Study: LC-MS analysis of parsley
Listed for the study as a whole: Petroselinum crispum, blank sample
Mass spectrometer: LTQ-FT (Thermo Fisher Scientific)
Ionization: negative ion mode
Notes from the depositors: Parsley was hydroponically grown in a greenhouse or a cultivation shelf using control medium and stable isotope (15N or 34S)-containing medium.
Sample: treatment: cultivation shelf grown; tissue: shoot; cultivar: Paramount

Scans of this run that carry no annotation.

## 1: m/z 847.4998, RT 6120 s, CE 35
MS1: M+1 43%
-----
701.5715: 1000,
702.6225: 366,
683.5825: 64
-----

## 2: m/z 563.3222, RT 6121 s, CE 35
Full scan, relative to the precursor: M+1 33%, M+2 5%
-----
269.0653: 1000,
431.2542: 144,
163.0781: 116,
443.2450: 61,
545.5291: 49,
311.0790: 47,
527.3883: 39,
519.4909: 36
-----

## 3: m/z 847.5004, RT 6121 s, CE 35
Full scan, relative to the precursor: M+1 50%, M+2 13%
-----
701.5560: 1000,
702.6309: 351,
683.5799: 74
-----

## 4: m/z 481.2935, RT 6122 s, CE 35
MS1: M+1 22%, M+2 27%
-----
463.4105: 1000,
435.4976: 834,
437.8571: 708,
464.5539: 518,
420.4424: 385,
438.9230: 312,
451.4579: 296,
284.2335: 278,
408.3817: 256,
449.3414: 248,
228.9741: 209,
432.4245: 197,
424.7221: 179,
154.0361: 155
-----

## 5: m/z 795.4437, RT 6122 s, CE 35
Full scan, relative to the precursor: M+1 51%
-----
748.5374: 1000,
759.3646: 688,
749.5451: 507,
730.9629: 317,
464.3295: 73,
291.2837: 63
-----

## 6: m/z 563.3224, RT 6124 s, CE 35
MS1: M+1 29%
-----
255.2746: 1000,
256.3025: 536,
270.1296: 279,
269.2159: 184,
163.0298: 159,
432.2891: 73,
351.3310: 49,
545.4230: 35,
546.2176: 35
-----

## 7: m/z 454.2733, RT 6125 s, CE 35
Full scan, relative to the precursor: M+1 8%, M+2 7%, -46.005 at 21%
-----
408.4411: 1000,
436.2795: 64,
435.2789: 37
-----

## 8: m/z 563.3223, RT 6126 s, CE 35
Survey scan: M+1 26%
-----
255.2570: 1000,
256.3228: 429,
270.1756: 153,
269.0947: 141,
162.9902: 115,
546.7664: 34
-----

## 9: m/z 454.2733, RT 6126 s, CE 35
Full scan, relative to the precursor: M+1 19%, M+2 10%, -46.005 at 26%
-----
408.3574: 1000,
436.2813: 44,
435.5049: 40
-----

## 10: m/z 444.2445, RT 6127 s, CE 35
-----
399.4549: 1000,
407.4268: 970,
425.3882: 784,
400.4865: 716,
389.3155: 584,
388.4231: 409,
390.3254: 317,
274.9323: 226,
426.3549: 220,
408.2639: 208,
397.3313: 205,
354.3684: 201,
291.3489: 190,
385.3818: 176
-----

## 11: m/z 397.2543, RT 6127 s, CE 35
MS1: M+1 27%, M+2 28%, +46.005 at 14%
-----
379.2547: 1000,
343.3380: 917,
353.2571: 872,
335.3829: 554,
361.2584: 364,
350.9950: 317,
377.2833: 302,
219.0609: 145,
355.0750: 133,
262.9982: 104,
380.3694: 91,
307.2293: 86,
209.1489: 85,
309.1397: 80
-----

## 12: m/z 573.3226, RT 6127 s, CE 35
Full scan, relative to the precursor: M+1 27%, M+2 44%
-----
519.4290: 1000,
555.4827: 65
-----

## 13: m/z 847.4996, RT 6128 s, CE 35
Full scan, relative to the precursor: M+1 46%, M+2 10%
-----
702.5928: 1000,
701.6832: 294,
703.5692: 266,
684.6516: 92
-----

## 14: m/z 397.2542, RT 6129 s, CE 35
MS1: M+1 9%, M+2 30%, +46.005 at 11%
-----
325.3992: 1000,
379.3094: 794,
343.2826: 625,
335.2874: 322,
353.2398: 284,
377.2994: 187,
351.2592: 167,
272.0579: 61,
341.2095: 55,
195.0056: 53,
361.1939: 47,
369.8048: 40,
279.3224: 32
-----

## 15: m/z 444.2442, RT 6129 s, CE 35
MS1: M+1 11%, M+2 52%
-----
387.3354: 1000,
408.3980: 563,
400.4137: 512,
425.6949: 334,
399.3882: 284,
355.2795: 204,
381.3221: 181,
401.2558: 178,
389.6719: 156,
344.2010: 156,
429.2690: 151,
351.6790: 91,
307.3362: 87,
349.2413: 85
-----

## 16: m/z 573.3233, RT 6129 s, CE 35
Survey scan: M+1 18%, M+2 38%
-----
519.5158: 1000,
555.5815: 57,
529.1248: 46
-----

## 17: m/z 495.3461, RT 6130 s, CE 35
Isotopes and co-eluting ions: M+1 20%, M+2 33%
-----
431.1003: 1000,
477.4342: 277,
451.4992: 103,
479.2997: 96,
478.4755: 93,
480.0565: 78,
419.2383: 33
-----

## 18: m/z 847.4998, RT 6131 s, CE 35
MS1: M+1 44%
-----
702.5800: 1000,
701.6821: 303,
703.5854: 244,
684.5890: 54
-----

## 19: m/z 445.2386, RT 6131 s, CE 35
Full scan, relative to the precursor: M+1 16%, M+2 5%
-----
381.0380: 1000,
400.8468: 200,
408.4633: 197,
427.4211: 158,
413.3429: 149,
426.6970: 138,
388.8156: 116,
409.4193: 101,
439.3045: 87,
391.4686: 65,
243.2586: 65,
320.3632: 64,
145.0728: 63,
430.3622: 52
-----

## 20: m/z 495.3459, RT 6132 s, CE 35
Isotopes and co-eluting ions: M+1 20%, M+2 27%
-----
431.0565: 1000,
477.3285: 458,
479.0584: 289,
451.5381: 153,
433.4007: 116,
463.4455: 113,
476.5200: 99,
457.3101: 94,
459.3168: 70,
450.7315: 62,
421.3977: 57,
458.3437: 48,
441.8508: 46,
479.7934: 40
-----

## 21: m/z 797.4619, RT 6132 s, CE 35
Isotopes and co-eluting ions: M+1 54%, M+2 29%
-----
753.3777: 1000,
752.4738: 694,
780.6634: 486,
762.7971: 451,
712.8472: 417,
761.1234: 392,
763.5556: 282,
755.3984: 273,
373.3205: 271,
468.0761: 208,
729.6177: 193,
641.8394: 180,
520.7964: 174,
781.4950: 166
-----

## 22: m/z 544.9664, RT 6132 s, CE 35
-----
481.0813: 1000,
500.3691: 215,
499.5137: 207,
476.4823: 58,
490.5515: 54,
501.4219: 45,
526.9340: 41,
269.0703: 34,
498.7151: 31
-----

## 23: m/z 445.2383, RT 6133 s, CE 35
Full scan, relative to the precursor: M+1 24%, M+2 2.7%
-----
381.0626: 1000,
407.3997: 341,
427.4674: 235,
409.3492: 181,
353.2346: 115,
408.2875: 114,
388.3557: 94,
445.2332: 89,
415.4104: 74,
429.2001: 72,
401.4699: 71,
253.2005: 70,
345.2864: 61,
387.1236: 60
-----

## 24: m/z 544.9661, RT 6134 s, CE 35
-----
481.0615: 1000,
499.1588: 358,
500.4261: 225,
527.5707: 90,
501.3630: 68,
269.2085: 48,
530.3621: 42,
507.9793: 40,
476.3242: 40,
475.2913: 34
-----

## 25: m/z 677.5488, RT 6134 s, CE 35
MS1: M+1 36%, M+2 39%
-----
613.1651: 1000,
593.1301: 671,
659.2129: 489,
660.0787: 322,
573.5060: 298,
639.0888: 272,
623.3463: 232,
323.0507: 227,
558.7078: 223,
641.4697: 214,
633.5898: 192,
615.8322: 183,
276.9366: 144,
604.1741: 139
-----

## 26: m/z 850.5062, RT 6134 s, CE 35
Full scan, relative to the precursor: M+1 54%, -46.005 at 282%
-----
703.5668: 1000,
702.6636: 392,
704.5742: 201,
701.7632: 88,
685.7042: 67,
832.5228: 41,
831.6107: 35,
803.2784: 35,
804.3968: 32
-----

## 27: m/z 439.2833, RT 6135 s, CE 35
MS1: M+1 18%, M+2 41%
-----
423.4629: 1000,
397.1924: 475,
422.8291: 252,
411.0360: 190,
335.6659: 175,
312.3342: 168,
381.3140: 140,
414.2784: 116,
199.2538: 93,
399.9536: 85,
379.3907: 80,
241.0500: 77,
369.3135: 75,
356.0663: 58
-----

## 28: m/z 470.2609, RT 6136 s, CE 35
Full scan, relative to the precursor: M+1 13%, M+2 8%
-----
426.3231: 1000,
451.4357: 269,
452.3228: 221,
425.6748: 95,
453.3614: 74,
407.2408: 46,
411.3381: 42,
381.3655: 40,
443.2610: 38
-----

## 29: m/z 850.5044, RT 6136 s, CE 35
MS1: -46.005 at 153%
-----
703.5801: 1000,
702.5704: 421,
704.5388: 209,
701.4479: 64,
685.7004: 50,
684.8533: 34,
832.7355: 33,
804.6204: 30
-----

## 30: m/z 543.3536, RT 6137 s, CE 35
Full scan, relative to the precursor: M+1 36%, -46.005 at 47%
-----
498.2217: 1000,
525.4646: 893,
475.4472: 606,
497.3672: 349,
489.2917: 172,
341.6960: 146,
244.2316: 143,
453.1265: 138,
499.0563: 135,
313.3602: 133,
511.3732: 127,
524.5180: 126,
343.2904: 98,
369.7465: 95
-----
